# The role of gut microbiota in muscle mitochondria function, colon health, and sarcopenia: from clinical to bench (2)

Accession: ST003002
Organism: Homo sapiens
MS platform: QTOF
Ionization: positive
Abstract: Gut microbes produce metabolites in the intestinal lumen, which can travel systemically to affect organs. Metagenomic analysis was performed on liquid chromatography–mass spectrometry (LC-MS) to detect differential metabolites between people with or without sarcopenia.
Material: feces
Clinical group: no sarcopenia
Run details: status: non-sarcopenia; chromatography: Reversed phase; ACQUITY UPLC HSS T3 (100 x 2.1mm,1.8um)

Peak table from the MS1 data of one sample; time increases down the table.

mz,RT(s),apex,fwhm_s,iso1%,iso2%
349.198,278,3.8e2,14,-,-
643.405,278,7.6e2,2,71,-
645.883,278,5.5e2,2,-,-
609.325,278,5.2e2,6,-,-
193.122,278,4.2e2,2,-,-
291.118,278,4.0e2,2,-,-
99.044,278,2.9e2,2,-,-
213.149,279,3.3e2,8,-,-
437.148,279,1.7e3,3,27,-
312.217,279,9.1e2,3,-,-
223.087,279,5.6e2,2,-,-
419.138,279,4.2e2,2,-,-
255.159,279,3.5e2,9,-,-
267.158,279,2.9e2,9,-,-
221.115,279,2.9e2,2,-,-
241.144,279,2.7e2,2,-,-
357.142,280,1.5e3,3,-,-
335.160,280,1.5e3,3,-,-
397.281,280,1.3e3,3,-,-
665.419,280,7.7e2,2,-,-
589.300,281,5.9e2,4,-,-
155.047,281,4.9e2,2,-,-
183.078,281,1.2e3,3,-,-
205.060,281,8.1e2,2,-,-
326.210,281,3.7e2,2,-,-
262.981,281,3.4e2,3,-,-
595.334,282,6.1e2,9,-,-
315.136,282,6.8e2,8,39,-
267.121,283,6.2e2,3,-,-
635.280,284,5.5e2,6,-,-
336.253,284,9.4e2,4,-,-
909.472,284,6.7e2,3,62,-
166.087,284,4.1e2,2,-,-
659.303,285,1.0e3,2,-,-
637.321,285,8.2e2,2,-,-
931.452,285,6.2e2,2,-,-
357.117,285,6.0e2,3,-,-
194.081,285,4.8e2,2,-,-
343.163,285,4.2e2,18,-,-
947.423,285,3.2e2,2,-,-
